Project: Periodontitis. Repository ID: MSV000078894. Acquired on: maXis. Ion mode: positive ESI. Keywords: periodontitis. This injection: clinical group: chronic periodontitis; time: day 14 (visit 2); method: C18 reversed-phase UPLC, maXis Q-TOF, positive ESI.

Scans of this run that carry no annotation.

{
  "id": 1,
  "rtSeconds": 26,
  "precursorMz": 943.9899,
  "peak_list": [[943.9896,1.00],[557.2475,0.11],[786.0778,0.08],[820.8220,0.07],[845.1749,0.07],[299.3032,0.07],[880.1323,0.06],[197.0070,0.05],[816.0453,0.05],[361.1794,0.05],[852.7864,0.05],[204.0630,0.05],[338.1087,0.04]]
}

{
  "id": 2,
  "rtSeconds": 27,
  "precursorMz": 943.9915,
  "peak_list": [[943.9948,1.00],[210.0514,0.11],[226.0417,0.11],[394.1786,0.08],[832.3071,0.08],[176.0581,0.07],[697.9559,0.06],[204.0660,0.05]]
}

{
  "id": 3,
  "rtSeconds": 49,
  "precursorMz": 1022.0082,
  "peak_list": [[943.9857,1.00],[944.9855,0.24],[857.4228,0.12],[888.5043,0.10],[233.0797,0.08],[101.0043,0.08],[946.0080,0.08],[947.0062,0.06]]
}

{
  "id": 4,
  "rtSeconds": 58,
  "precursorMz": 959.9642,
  "peak_list": [[959.9638,1.00],[368.4744,0.03],[760.9674,0.03]]
}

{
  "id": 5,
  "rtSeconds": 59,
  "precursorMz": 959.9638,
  "peak_list": [[959.9730,1.00],[941.5143,0.03],[900.6980,0.03],[766.2482,0.03],[464.4398,0.03],[958.0020,0.02],[807.5493,0.02]]
}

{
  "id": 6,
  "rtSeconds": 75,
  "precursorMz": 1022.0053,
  "peak_list": [[943.9891,1.00],[944.9918,0.39],[945.9974,0.15],[948.3300,0.08],[100.1108,0.07],[916.1075,0.07],[944.1638,0.05],[945.9540,0.05]]
}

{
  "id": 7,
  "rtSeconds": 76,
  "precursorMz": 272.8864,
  "peak_list": [[234.9535,1.00],[216.9431,0.40],[252.9630,0.37],[198.9302,0.35],[257.9643,0.30],[230.9318,0.25],[260.9124,0.20],[228.9296,0.16],[251.9037,0.16],[221.9263,0.14],[269.9194,0.14],[261.9127,0.14],[214.9213,0.13],[238.9238,0.13]]
}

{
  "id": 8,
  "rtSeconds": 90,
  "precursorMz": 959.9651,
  "peak_list": [[959.9668,1.00],[503.7865,0.04],[862.3625,0.04],[845.3998,0.03],[957.9678,0.03],[922.0064,0.03],[922.0729,0.02]]
}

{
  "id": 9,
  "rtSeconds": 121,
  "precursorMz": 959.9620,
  "peak_list": [[959.9650,1.00],[864.3152,0.03],[785.2142,0.03],[816.3900,0.03],[845.6536,0.02],[940.9571,0.02]]
}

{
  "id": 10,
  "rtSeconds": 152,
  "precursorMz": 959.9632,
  "peak_list": [[959.9647,1.00],[520.9726,0.04],[827.6611,0.04],[848.0963,0.04]]
}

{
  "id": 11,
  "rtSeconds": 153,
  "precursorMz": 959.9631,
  "peak_list": [[959.9642,1.00],[885.1701,0.06],[369.1311,0.04],[957.9767,0.04],[865.4250,0.04],[693.6813,0.04],[901.9940,0.03]]
}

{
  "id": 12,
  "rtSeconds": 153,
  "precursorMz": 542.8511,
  "peak_list": [[498.4937,1.00],[507.4973,0.40],[428.8542,0.32],[446.8683,0.28],[429.8532,0.19],[508.0012,0.19],[314.8470,0.17],[410.8424,0.16],[464.8808,0.16],[489.4859,0.15],[510.0028,0.14],[368.8781,0.13],[498.9939,0.13],[430.8578,0.12]]
}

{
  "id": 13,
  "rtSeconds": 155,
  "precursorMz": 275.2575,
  "peak_list": [[234.9523,1.00],[216.9421,0.41],[198.9301,0.40],[252.9625,0.22],[180.9466,0.18],[270.9167,0.15],[235.9490,0.12],[257.9683,0.09],[236.9520,0.09],[198.9594,0.08],[134.9409,0.08],[200.9275,0.07],[252.9179,0.07],[248.9442,0.05]]
}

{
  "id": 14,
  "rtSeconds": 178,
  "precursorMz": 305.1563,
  "peak_list": [[305.1597,1.00],[263.9032,0.18],[227.8814,0.17],[120.0763,0.17],[243.9299,0.14],[269.9213,0.13],[103.0520,0.12],[279.0347,0.12],[129.1040,0.11],[298.0725,0.10],[275.8791,0.10],[206.8845,0.09],[254.9176,0.09],[264.8966,0.09]]
}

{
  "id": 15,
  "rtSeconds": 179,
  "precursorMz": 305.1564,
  "peak_list": [[305.1558,1.00],[129.1017,0.17],[260.9110,0.12],[263.9035,0.11],[281.9114,0.11],[136.0750,0.10],[227.8813,0.09],[112.0889,0.09],[229.8718,0.09],[239.8810,0.08],[269.9203,0.08],[233.9307,0.08],[270.9169,0.08],[260.0325,0.07]]
}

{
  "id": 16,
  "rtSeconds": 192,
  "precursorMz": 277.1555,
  "peak_list": [[234.9514,1.00],[216.9395,0.34],[198.9294,0.20],[252.9629,0.15],[235.9514,0.15],[257.9688,0.10],[236.9559,0.06],[180.9465,0.06],[217.9453,0.06],[162.9363,0.06],[213.9199,0.05],[200.9322,0.05],[214.9159,0.05],[253.9672,0.05]]
}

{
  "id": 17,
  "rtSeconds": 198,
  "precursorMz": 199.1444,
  "peak_list": [[138.9642,1.00],[174.9803,0.67],[156.9716,0.55],[120.9529,0.29],[176.9797,0.24],[134.9435,0.23],[175.9724,0.15],[177.0429,0.13],[158.9644,0.11],[140.9560,0.11],[141.0189,0.11],[152.9508,0.09],[136.9537,0.08],[117.9291,0.08]]
}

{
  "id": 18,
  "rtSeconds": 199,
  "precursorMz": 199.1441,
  "peak_list": [[138.9624,1.00],[156.9730,0.95],[174.9816,0.73],[120.9529,0.44],[158.9616,0.21],[134.9422,0.19],[179.9956,0.19],[140.9581,0.15],[116.9315,0.11],[170.9670,0.11],[157.9702,0.10],[176.9540,0.10],[176.9818,0.09],[183.9455,0.09]]
}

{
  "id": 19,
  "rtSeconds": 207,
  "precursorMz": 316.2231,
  "peak_list": [[185.1283,1.00],[157.1326,0.85],[132.1018,0.27],[158.1355,0.20],[316.2196,0.16],[287.8984,0.10],[203.1360,0.10],[224.1140,0.10],[245.1839,0.09],[283.0867,0.09],[246.1899,0.09],[301.2224,0.09],[256.7983,0.08],[219.0243,0.08]]
}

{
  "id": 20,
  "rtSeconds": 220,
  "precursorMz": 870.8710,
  "peak_list": [[870.8724,1.00],[867.4035,0.32],[843.6291,0.31],[867.8786,0.26],[860.1392,0.25],[159.0917,0.24],[867.1180,0.24],[861.3455,0.23],[859.6124,0.21],[866.8834,0.21],[862.3557,0.21],[844.1215,0.19],[864.8799,0.19],[843.8708,0.18]]
}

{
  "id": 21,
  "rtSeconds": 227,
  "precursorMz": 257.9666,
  "peak_list": [[234.9507,1.00],[216.9409,0.73],[252.9572,0.46],[198.9309,0.45],[133.9805,0.33],[158.9306,0.19],[236.9494,0.18],[212.9254,0.18],[199.9285,0.16],[232.9290,0.16],[163.9660,0.16],[214.9183,0.15],[235.9354,0.13],[142.9830,0.13]]
}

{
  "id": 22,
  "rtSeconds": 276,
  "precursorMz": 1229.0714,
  "peak_list": [[306.0813,1.00],[277.0361,0.97],[308.0787,0.91],[275.0406,0.76],[279.0311,0.29],[307.0860,0.29],[278.0391,0.25],[309.0823,0.23],[276.0403,0.20],[310.0735,0.18],[158.9752,0.17],[160.9771,0.07],[1135.1240,0.07],[824.1232,0.06]]
}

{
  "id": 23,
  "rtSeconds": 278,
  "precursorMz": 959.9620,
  "peak_list": [[959.9623,1.00],[120.0804,0.21],[129.1009,0.16],[675.8215,0.11],[136.0752,0.10],[187.1391,0.10],[213.0886,0.10],[580.5828,0.10],[508.3044,0.09],[530.2137,0.09],[227.1034,0.09],[683.6714,0.08],[760.3250,0.08],[236.1134,0.08]]
}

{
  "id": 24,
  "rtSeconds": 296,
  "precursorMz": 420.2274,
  "peak_list": [[420.2289,1.00],[130.0652,0.24],[342.1929,0.08],[347.6777,0.06],[327.1826,0.06],[332.1708,0.06],[131.0695,0.05],[275.0143,0.05],[313.2011,0.05],[333.8422,0.05],[351.1906,0.04],[216.1332,0.04],[316.8891,0.04],[406.4977,0.04]]
}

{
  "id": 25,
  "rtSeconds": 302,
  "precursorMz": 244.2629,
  "peak_list": [[244.2628,1.00],[230.9325,0.33],[221.9206,0.26],[194.9132,0.22],[239.9384,0.21],[212.9175,0.14],[222.9484,0.14],[134.9421,0.12],[240.9360,0.12],[198.9359,0.10],[143.0480,0.10],[172.0762,0.09],[222.0437,0.09],[153.9515,0.09]]
}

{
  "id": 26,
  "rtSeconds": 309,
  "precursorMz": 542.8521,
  "peak_list": [[498.4927,1.00],[507.4972,0.61],[410.8457,0.31],[499.0023,0.25],[507.9916,0.22],[464.8783,0.21],[489.4951,0.19],[510.0002,0.18],[433.9493,0.13],[500.4767,0.12],[424.4783,0.12],[465.8773,0.11],[480.4786,0.11],[518.9938,0.11]]
}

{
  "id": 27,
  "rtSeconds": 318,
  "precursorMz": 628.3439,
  "peak_list": [[628.3403,1.00],[625.8325,0.05],[409.1633,0.04],[614.2894,0.04],[625.3193,0.04],[521.0450,0.04],[515.3184,0.04],[149.0900,0.04],[374.1916,0.04],[421.3454,0.04],[306.1606,0.04],[537.5151,0.04],[463.2450,0.03],[527.5886,0.03]]
}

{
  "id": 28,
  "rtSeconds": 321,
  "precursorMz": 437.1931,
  "peak_list": [[437.1932,1.00],[378.8702,0.27],[332.8628,0.18],[368.8918,0.13],[396.8826,0.11],[342.8479,0.11],[384.8724,0.11],[334.8709,0.09],[262.9211,0.09],[417.8339,0.08],[385.8560,0.08],[333.8236,0.07],[314.8530,0.07],[302.8464,0.07]]
}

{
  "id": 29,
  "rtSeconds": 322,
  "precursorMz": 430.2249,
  "peak_list": [[430.2239,1.00],[350.8734,0.13],[427.7162,0.13],[427.2122,0.11],[414.8604,0.11],[387.8434,0.10],[403.2080,0.09],[369.3601,0.09],[359.8254,0.08],[427.7459,0.08],[209.1272,0.08],[357.8326,0.08],[427.8650,0.08],[329.9054,0.08]]
}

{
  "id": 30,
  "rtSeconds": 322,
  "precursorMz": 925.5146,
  "peak_list": [[922.0084,1.00],[923.0117,0.43],[925.5084,0.17],[789.9838,0.07],[565.9576,0.04],[863.9741,0.03],[146.0245,0.03],[677.9580,0.03]]
}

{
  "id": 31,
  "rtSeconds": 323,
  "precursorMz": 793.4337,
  "peak_list": [[793.4306,1.00],[654.9078,0.08],[693.7096,0.08],[502.7418,0.08],[388.1997,0.08],[692.6752,0.05]]
}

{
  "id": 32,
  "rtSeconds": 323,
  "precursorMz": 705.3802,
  "peak_list": [[705.3788,1.00],[437.2161,0.07],[547.2915,0.07],[325.2282,0.06],[448.7809,0.06],[184.0720,0.06],[171.1225,0.06],[703.1481,0.05],[464.8786,0.05],[670.7137,0.04]]
}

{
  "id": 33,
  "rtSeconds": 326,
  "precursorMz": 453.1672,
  "peak_list": [[453.1678,1.00],[432.8775,0.08],[341.2316,0.06],[414.8531,0.05],[434.8657,0.04],[412.8627,0.03],[365.3616,0.03],[423.4910,0.03],[449.8263,0.03],[144.0653,0.03],[426.4879,0.03],[385.8523,0.03],[153.0004,0.03],[329.8585,0.03]]
}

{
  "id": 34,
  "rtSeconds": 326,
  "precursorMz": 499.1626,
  "peak_list": [[499.1658,1.00],[124.9908,0.26],[142.9993,0.17],[471.1573,0.12],[98.9754,0.12],[60.9192,0.12],[437.2011,0.12],[203.0215,0.11],[252.0591,0.11],[497.3568,0.11],[125.9960,0.11],[295.0806,0.10],[233.0503,0.10],[231.0134,0.09]]
}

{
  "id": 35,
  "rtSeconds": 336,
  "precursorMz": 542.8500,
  "peak_list": [[507.4995,1.00],[498.4926,0.68],[480.4859,0.19],[509.9990,0.16],[508.5001,0.15],[446.8600,0.14],[498.9880,0.13],[428.8438,0.11],[368.8778,0.11],[510.5017,0.11],[519.0025,0.11],[464.8717,0.09],[392.8211,0.09],[465.8690,0.08]]
}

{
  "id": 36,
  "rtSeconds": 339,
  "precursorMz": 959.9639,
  "peak_list": [[959.9681,1.00],[514.9938,0.07],[435.1940,0.07],[815.2925,0.05]]
}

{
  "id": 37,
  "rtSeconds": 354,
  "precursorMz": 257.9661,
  "peak_list": [[234.9508,1.00],[198.9277,0.30],[236.9546,0.24],[252.9549,0.20],[216.9353,0.16],[186.9232,0.14],[158.9330,0.13],[133.0537,0.12],[199.9153,0.12],[176.9386,0.12],[234.9925,0.11],[218.9276,0.11],[194.9081,0.10],[232.9220,0.09]]
}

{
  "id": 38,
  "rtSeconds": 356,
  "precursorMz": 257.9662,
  "peak_list": [[234.9477,1.00],[216.9391,0.51],[198.9296,0.43],[252.9556,0.20],[158.9264,0.15],[199.9306,0.14],[194.9092,0.12],[211.9263,0.12],[217.9324,0.12],[232.9474,0.11],[136.9424,0.10],[236.9504,0.10],[180.9184,0.10],[212.9244,0.10]]
}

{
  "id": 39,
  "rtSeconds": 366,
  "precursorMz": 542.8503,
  "peak_list": [[498.4911,1.00],[507.4952,0.63],[446.8618,0.22],[428.8546,0.20],[464.8769,0.20],[510.0036,0.19],[498.9983,0.19],[501.0224,0.18],[489.4863,0.17],[480.4803,0.16],[392.8295,0.15],[500.4839,0.15],[507.9974,0.14],[465.8645,0.13]]
}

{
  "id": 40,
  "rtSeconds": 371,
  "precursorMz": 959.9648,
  "peak_list": [[959.9650,1.00],[727.6566,0.08],[268.1355,0.05],[516.5248,0.05],[797.7625,0.05],[420.7622,0.04],[758.6705,0.04],[677.4360,0.04],[211.1078,0.04],[129.1037,0.03],[136.0712,0.03],[203.0560,0.03]]
}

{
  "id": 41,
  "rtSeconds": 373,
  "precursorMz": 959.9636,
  "peak_list": [[959.9626,1.00],[798.8408,0.06],[472.2687,0.05],[731.3922,0.04]]
}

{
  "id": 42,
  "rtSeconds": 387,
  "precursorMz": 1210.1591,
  "peak_list": [[289.1549,1.00],[290.1578,0.17],[233.0901,0.10],[943.9874,0.09],[307.1644,0.09],[944.9999,0.05],[234.0936,0.04]]
}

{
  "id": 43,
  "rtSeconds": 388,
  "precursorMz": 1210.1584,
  "peak_list": [[289.1534,1.00],[290.1584,0.16],[307.1600,0.13],[233.0912,0.08],[943.9836,0.05]]
}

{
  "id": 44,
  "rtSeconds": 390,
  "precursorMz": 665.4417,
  "peak_list": [[665.4402,1.00],[572.7435,0.10],[324.9738,0.08],[536.2524,0.07],[580.7408,0.07],[581.0140,0.07],[604.7399,0.07],[479.2782,0.06],[501.7927,0.06],[506.8885,0.06],[289.1480,0.06],[558.2703,0.06],[492.3038,0.06],[496.7551,0.06]]
}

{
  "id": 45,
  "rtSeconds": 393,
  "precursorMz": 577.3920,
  "peak_list": [[577.3901,1.00],[460.1302,0.13],[518.4202,0.11],[479.8098,0.10],[274.9554,0.10],[503.1393,0.09],[430.3411,0.09],[417.5050,0.08],[508.7935,0.08],[489.1185,0.06],[514.1948,0.06],[574.2274,0.06],[507.4870,0.06],[531.2149,0.05]]
}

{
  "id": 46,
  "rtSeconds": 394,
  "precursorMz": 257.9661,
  "peak_list": [[234.9495,1.00],[216.9377,0.52],[198.9244,0.29],[136.9318,0.23],[194.9097,0.22],[230.9251,0.21],[252.9557,0.19],[232.9301,0.18],[212.9171,0.17],[235.9460,0.16],[186.9170,0.13],[214.9211,0.12],[236.9515,0.12],[158.9275,0.12]]
}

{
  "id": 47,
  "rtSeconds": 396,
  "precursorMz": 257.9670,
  "peak_list": [[234.9491,1.00],[216.9364,0.57],[198.9256,0.34],[252.9537,0.26],[253.9427,0.18],[256.3039,0.15],[208.9479,0.14],[236.9466,0.14],[235.9485,0.13],[136.9492,0.11],[221.9361,0.11],[194.9084,0.10],[134.9449,0.10],[212.9212,0.09]]
}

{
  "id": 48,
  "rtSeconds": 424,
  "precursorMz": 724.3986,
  "peak_list": [[724.4004,1.00],[333.2681,0.08],[721.9029,0.08],[630.8093,0.06],[694.3806,0.06],[184.0707,0.06],[686.7031,0.05],[705.7084,0.05]]
}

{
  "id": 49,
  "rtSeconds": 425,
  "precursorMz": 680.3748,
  "peak_list": [[680.3721,1.00],[177.1140,0.05],[604.8066,0.05]]
}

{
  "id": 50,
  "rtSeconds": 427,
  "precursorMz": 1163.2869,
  "peak_list": [[242.2851,1.00],[243.2893,0.38],[922.0018,0.28],[1161.6630,0.12],[923.0072,0.09],[239.0931,0.07]]
}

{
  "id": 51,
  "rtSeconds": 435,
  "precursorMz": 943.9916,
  "peak_list": [[943.9931,1.00],[941.5336,0.18],[942.4838,0.09],[710.3896,0.07]]
}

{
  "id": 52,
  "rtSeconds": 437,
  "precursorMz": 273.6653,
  "peak_list": [[234.9525,1.00],[198.9282,0.30],[216.9386,0.28],[252.9618,0.19],[257.9676,0.17],[230.9336,0.15],[191.9385,0.11],[235.9509,0.11],[248.9299,0.11],[190.9479,0.10],[214.9155,0.09],[162.9436,0.08],[250.9432,0.08],[223.0968,0.08]]
}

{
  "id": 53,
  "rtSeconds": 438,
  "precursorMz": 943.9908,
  "peak_list": [[941.5248,1.00],[943.9909,0.33],[941.4213,0.05],[885.5127,0.05],[419.8363,0.04],[936.8757,0.04],[371.1733,0.04],[837.4420,0.04],[339.1550,0.03]]
}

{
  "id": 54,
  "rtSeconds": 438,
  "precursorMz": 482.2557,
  "peak_list": [[482.2559,1.00],[479.7485,0.13],[480.2467,0.12],[452.9912,0.09],[152.0549,0.09],[440.1330,0.09],[214.1233,0.08],[458.1697,0.08],[105.0706,0.08],[363.0618,0.08],[367.3906,0.08],[376.8699,0.08],[468.1071,0.08],[434.3228,0.08]]
}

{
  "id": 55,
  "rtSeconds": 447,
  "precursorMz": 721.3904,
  "peak_list": [[721.3926,1.00],[184.0754,0.14],[199.0874,0.11],[626.7534,0.08],[140.0832,0.08],[660.0459,0.07],[510.5040,0.07],[287.1510,0.06],[659.0576,0.06],[535.5024,0.06],[511.2771,0.06],[98.9985,0.06],[642.7433,0.06],[489.2915,0.05]]
}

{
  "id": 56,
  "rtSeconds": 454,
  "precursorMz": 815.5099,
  "peak_list": [[815.5123,1.00],[186.0878,0.08],[495.0137,0.05],[713.3878,0.05],[812.5352,0.05],[541.0992,0.05],[813.4570,0.04]]
}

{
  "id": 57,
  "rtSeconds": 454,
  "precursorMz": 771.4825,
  "peak_list": [[771.4808,1.00],[609.7832,0.07],[689.2208,0.07],[616.4901,0.05],[318.1736,0.05]]
}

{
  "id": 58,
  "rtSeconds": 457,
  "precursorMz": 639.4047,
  "peak_list": [[639.4088,1.00],[428.8719,0.13],[555.0752,0.11],[480.0928,0.09],[483.8885,0.09],[393.8306,0.06],[200.0952,0.06],[392.8501,0.05],[464.8819,0.05],[446.8658,0.05],[524.7944,0.05]]
}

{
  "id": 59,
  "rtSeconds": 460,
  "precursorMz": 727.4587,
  "peak_list": [[727.4608,1.00],[641.3469,0.02],[542.4925,0.01],[484.8193,0.01],[375.1957,0.01],[274.1443,0.01],[512.2714,0.01],[418.6558,0.01],[619.6146,0.01],[695.6679,0.01],[725.0944,0.01],[169.0860,0.01],[195.0173,0.01],[687.6991,0.01]]
}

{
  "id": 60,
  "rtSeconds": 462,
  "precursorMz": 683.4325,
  "peak_list": [[683.4340,1.00],[200.1009,0.01],[597.3267,0.01],[244.1257,0.01],[199.0993,0.01],[419.2284,0.01],[287.1421,0.01],[435.2164,0.01],[651.4622,0.01],[586.7952,0.01],[143.1264,0.01],[231.1194,0.01],[555.6375,0.01],[285.1010,0.01]]
}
